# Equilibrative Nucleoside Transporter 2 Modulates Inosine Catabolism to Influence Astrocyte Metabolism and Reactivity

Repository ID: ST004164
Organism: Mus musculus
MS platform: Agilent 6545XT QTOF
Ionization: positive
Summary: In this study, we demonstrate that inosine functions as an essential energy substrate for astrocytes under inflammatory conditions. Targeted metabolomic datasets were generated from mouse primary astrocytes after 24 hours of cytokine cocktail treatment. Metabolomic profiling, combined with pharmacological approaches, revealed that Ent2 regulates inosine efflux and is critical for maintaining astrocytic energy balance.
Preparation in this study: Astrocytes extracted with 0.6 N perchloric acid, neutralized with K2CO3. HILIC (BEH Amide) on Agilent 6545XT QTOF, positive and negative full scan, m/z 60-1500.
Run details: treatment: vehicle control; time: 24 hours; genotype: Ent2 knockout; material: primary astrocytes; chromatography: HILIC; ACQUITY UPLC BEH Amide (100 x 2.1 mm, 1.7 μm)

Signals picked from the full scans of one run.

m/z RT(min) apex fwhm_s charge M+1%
114.967 1.26 3.1e3 6 - -
108.080 1.26 3.1e3 4 - -
180.175 1.26 1.8e3 4 - -
192.160 1.27 4.0e4 5 1 7
142.122 1.27 2.2e4 4 1 6
58.065 1.27 9.5e3 5 - -
150.128 1.27 7.8e3 4 1 11
268.981 1.27 3.5e3 3 - -
164.144 1.27 3.3e3 4 1 15
101.070 1.27 2.0e3 4 - -
70.029 1.28 2.6e3 4 - -
372.258 1.28 1.7e3 3 - -
138.091 1.29 2.5e4 2 1 6
130.086 1.29 8.8e3 2 - -
138.128 1.29 3.1e3 1 - -
228.116 1.29 2.7e3 3 - -
416.284 1.29 2.2e3 2 - -
196.169 1.29 2.2e3 2 - -
312.978 1.29 1.1e6 2 1 12
344.020 1.29 4.6e5 2 1 11
388.254 1.29 1.1e5 2 1 10
283.175 1.29 9.8e4 2 1 6
239.149 1.29 9.5e4 2 1 5
432.280 1.29 9.4e4 2 1 10
344.228 1.29 9.1e4 2 1 9
195.123 1.29 7.8e4 2 1 5
476.307 1.29 6.7e4 2 1 12
520.333 1.29 5.7e4 2 1 13
564.359 1.29 4.6e4 2 1 15
327.201 1.29 4.5e4 2 1 9
227.176 1.29 3.9e4 2 1 9
89.060 1.29 3.5e4 2 1 3
608.385 1.29 3.4e4 2 1 15
187.053 1.29 2.9e4 2 - -
652.410 1.29 2.8e4 2 1 19
123.055 1.29 2.5e4 2 1 5
696.437 1.29 2.4e4 2 1 22
300.201 1.29 2.3e4 2 1 8
217.104 1.29 2.3e4 2 1 5
133.086 1.29 1.8e4 2 - -
368.014 1.29 1.7e4 2 1 6
740.462 1.29 1.6e4 2 1 25
784.488 1.29 1.3e4 2 1 24
261.130 1.29 1.2e4 2 - -
371.227 1.29 1.2e4 2 - -
367.132 1.29 1.2e4 2 - -
111.091 1.29 1.1e4 3 1 6
305.157 1.29 9.1e3 2 - -
286.997 1.29 8.6e3 2 1 9
502.292 1.29 8.5e3 2 1 23
83.060 1.29 8.4e3 3 - -
315.976 1.29 7.5e3 2 - -
400.342 1.29 7.3e3 2 - -
828.514 1.29 7.1e3 2 1 30
648.378 1.29 6.7e3 2 1 21
445.287 1.29 6.6e3 2 2 43
560.326 1.29 6.6e3 2 1 18
177.112 1.29 6.5e3 2 - -
202.179 1.29 6.4e3 2 - -
604.352 1.29 6.3e3 2 - -
489.313 1.29 6.1e3 3 2 44
315.992 1.29 6.0e3 2 - -
467.300 1.29 5.9e3 2 2 46
97.076 1.29 5.8e3 2 - -
423.274 1.29 5.8e3 2 2 32
134.082 1.29 5.5e3 2 - -
115.087 1.29 5.3e3 2 - -
692.404 1.29 5.3e3 2 - -
511.326 1.29 5.1e3 2 2 55
312.046 1.29 4.6e3 2 - -
533.339 1.29 4.5e3 3 2 39
516.300 1.29 4.5e3 2 - -
213.032 1.29 4.4e3 2 - -
316.986 1.29 4.3e3 2 - -
872.539 1.29 4.2e3 2 - -
459.118 1.29 4.1e3 2 - -
415.254 1.29 4.1e3 2 - -
349.182 1.29 4.0e3 1 - -
112.051 1.29 3.9e3 2 - -
212.118 1.29 3.8e3 1 - -
401.261 1.29 3.3e3 2 - -
736.430 1.29 3.1e3 1 - -
555.352 1.29 2.9e3 2 2 51
393.151 1.29 2.8e3 2 - -
472.274 1.29 2.7e3 2 - -
402.268 1.29 2.7e3 2 - -
244.263 1.29 2.7e3 2 - -
916.566 1.29 2.6e3 1 - -
418.246 1.29 2.6e3 2 - -
358.243 1.29 2.6e3 3 - -
100.112 1.29 2.5e3 3 - -
143.081 1.29 2.5e3 2 - -
462.272 1.29 2.4e3 2 - -
212.237 1.29 2.2e3 2 - -
139.123 1.29 2.2e3 3 - -
383.987 1.29 2.1e3 2 - -
780.457 1.29 1.9e3 1 - -
321.130 1.29 1.8e3 1 - -
379.248 1.29 1.7e3 2 - -
577.365 1.29 1.7e3 3 - -
125.071 1.30 1.3e5 2 1 4
366.001 1.30 1.0e5 2 1 7
346.032 1.30 7.5e4 2 1 8
157.097 1.30 4.3e4 2 1 6
119.038 1.30 2.3e4 2 - -
257.971 1.30 1.4e4 2 1 8
402.071 1.30 1.3e4 2 1 14
77.017 1.30 1.2e4 2 - -
381.974 1.30 9.6e3 2 1 10
108.044 1.30 8.4e3 2 1 11
82.065 1.30 7.6e3 2 - -
151.096 1.30 7.5e3 3 - -
173.078 1.30 6.2e3 2 - -
80.050 1.30 4.8e3 3 - -
99.055 1.30 3.6e3 3 - -
404.085 1.30 3.0e3 2 - -
59.060 1.30 2.9e3 2 - -
140.071 1.30 2.7e3 3 - -
82.029 1.30 2.0e3 2 - -
147.988 1.30 1.7e3 2 - -
85.040 1.30 1.7e3 2 - -
298.097 1.31 3.1e5 2 1 8
117.023 1.31 1.6e5 2 1 1
136.062 1.31 6.0e4 2 1 4
75.001 1.31 8.5e3 2 - -
102.012 1.31 6.0e3 2 - -
453.343 1.31 3.6e3 2 1 25
90.012 1.31 2.6e3 2 - -
636.398 1.32 2.0e4 2 2 48
614.384 1.32 1.9e4 2 2 55
592.371 1.32 1.8e4 2 2 47
658.410 1.32 1.7e4 2 2 60
570.358 1.32 1.6e4 2 2 46
111.055 1.32 1.5e4 5 1 5
680.423 1.32 1.5e4 2 2 63
548.345 1.32 1.2e4 2 2 44
702.436 1.32 1.2e4 2 2 61
229.009 1.32 1.2e4 4 1 8
724.449 1.32 8.3e3 2 2 65
526.332 1.32 7.8e3 2 2 40
504.319 1.32 6.2e3 2 2 39
746.462 1.32 5.8e3 2 2 68
768.475 1.32 4.1e3 2 2 70
82.052 1.32 3.6e3 5 - -
482.305 1.32 3.3e3 2 2 39
518.326 1.32 2.8e3 3 3 61
790.488 1.32 2.4e3 2 2 77
474.301 1.32 2.4e3 3 3 62
503.653 1.32 2.3e3 3 3 72
533.004 1.32 2.1e3 2 - -
460.294 1.32 2.0e3 2 - -
488.978 1.33 2.7e3 2 - -
130.159 1.33 1.9e3 4 - -
110.071 1.33 1.8e3 14 - -
99.081 1.35 1.8e3 25 - -
628.381 1.37 3.9e3 4 2 57
606.368 1.37 3.6e3 4 2 55
584.355 1.37 3.6e3 4 2 51
175.053 1.37 3.4e3 4 - -
650.394 1.37 3.2e3 5 2 76
562.345 1.37 2.9e3 6 2 52
694.421 1.37 2.4e3 4 2 62
540.329 1.37 1.9e3 5 2 45
226.180 1.38 1.2e4 3 1 13
266.172 1.38 4.9e3 3 1 11
672.407 1.38 3.0e3 4 2 54
716.432 1.38 1.7e3 5 2 71
174.075 1.39 2.1e3 6 - -
386.084 1.43 4.5e4 4 1 11
255.181 1.44 6.3e4 4 1 8
181.108 1.44 1.2e4 6 1 7
224.128 1.44 3.1e3 14 - -
257.971 1.45 2.4e3 5 - -
314.992 1.46 1.2e4 3 1 10
346.034 1.46 9.1e3 4 1 10
122.072 1.46 2.3e3 7 - -
283.949 1.46 1.8e3 4 - -
167.093 1.47 1.6e5 6 1 5
81.045 1.47 8.0e3 6 - -
139.097 1.47 5.9e3 6 1 9
368.015 1.47 3.6e3 4 1 16
134.081 1.47 2.3e3 4 - -
100.075 1.47 2.0e3 6 - -
128.070 1.47 1.7e3 7 - -
284.994 1.49 2.4e3 8 - -
300.968 1.50 1.8e3 8 - -
132.012 1.51 2.6e4 7 1 4
150.055 1.64 2.0e3 13 - -
126.055 1.65 2.2e3 8 - -
143.081 1.66 1.8e4 7 - -
82.065 1.66 1.9e3 9 - -
125.071 1.67 1.3e4 8 1 7
144.927 1.67 1.8e3 18 - -
108.044 1.68 2.2e3 9 - -
109.051 1.69 5.5e3 9 - -
119.035 1.69 3.9e4 8 1 4
136.063 1.70 1.3e6 8 1 5
92.024 1.70 3.2e3 9 - -
260.185 1.71 2.6e3 11 - -
128.953 1.74 2.2e3 16 - -
